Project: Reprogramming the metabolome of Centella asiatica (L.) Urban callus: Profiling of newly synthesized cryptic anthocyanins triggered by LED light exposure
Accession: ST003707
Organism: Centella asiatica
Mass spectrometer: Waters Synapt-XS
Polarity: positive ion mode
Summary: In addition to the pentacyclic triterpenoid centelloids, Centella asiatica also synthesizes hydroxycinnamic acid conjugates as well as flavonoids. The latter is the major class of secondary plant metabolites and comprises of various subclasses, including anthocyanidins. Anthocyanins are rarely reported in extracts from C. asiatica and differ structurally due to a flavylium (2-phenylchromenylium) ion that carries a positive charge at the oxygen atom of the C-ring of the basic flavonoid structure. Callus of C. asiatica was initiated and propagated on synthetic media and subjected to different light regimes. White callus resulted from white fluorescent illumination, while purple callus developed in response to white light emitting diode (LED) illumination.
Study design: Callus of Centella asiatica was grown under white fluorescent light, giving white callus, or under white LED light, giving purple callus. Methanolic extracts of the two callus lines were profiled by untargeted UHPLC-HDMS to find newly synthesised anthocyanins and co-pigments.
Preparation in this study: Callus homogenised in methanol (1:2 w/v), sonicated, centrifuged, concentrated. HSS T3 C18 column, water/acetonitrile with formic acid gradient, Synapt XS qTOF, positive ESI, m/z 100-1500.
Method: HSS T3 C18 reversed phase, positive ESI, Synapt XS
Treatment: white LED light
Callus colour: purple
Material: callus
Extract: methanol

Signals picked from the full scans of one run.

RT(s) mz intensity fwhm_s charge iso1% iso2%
6 186.974 2.3e2 7 - - -
6 279.182 2.5e2 6 - - -
6 176.990 2.4e2 3 - - -
7 279.186 2.1e2 3 - - -
8 176.985 2.2e2 2 - - -
8 185.000 2.0e2 2 - - -
8 194.133 2.0e2 2 - - -
10 194.136 2.0e2 4 - - -
11 176.988 2.5e2 8 - - -
11 199.196 1.9e2 4 - - -
13 194.133 2.0e2 5 - - -
14 185.001 1.9e2 3 - - -
14 174.140 2.2e2 2 - - -
15 280.119 3.9e2 2 - - -
18 186.972 2.3e2 3 - - -
18 200.004 4.5e2 4 - - -
20 280.121 5.0e2 9 - - -
22 183.001 2.6e2 12 - - -
22 200.007 4.5e2 17 - - -
22 199.196 1.9e2 6 - - -
22 194.134 1.9e2 4 - - -
24 279.184 2.4e2 15 - - -
24 280.123 4.8e2 2 - - -
24 186.974 1.8e2 5 - - -
27 183.004 2.0e2 3 - - -
29 280.120 3.7e2 4 - - -
29 176.987 2.4e2 9 - - -
29 194.134 2.0e2 5 - - -
33 194.132 2.2e2 5 - - -
35 200.006 3.4e2 6 - - -
36 280.122 3.7e2 11 - - -
36 185.004 2.0e2 4 - - -
36 186.971 1.9e2 5 - - -
36 183.002 2.6e2 7 - - -
37 279.183 2.0e2 6 - - -
38 224.148 3.4e2 33 - - -
38 194.138 1.8e2 3 - - -
40 272.964 1.9e2 2 - - -
41 237.043 2.7e2 3 - - -
41 400.977 2.4e2 2 - - -
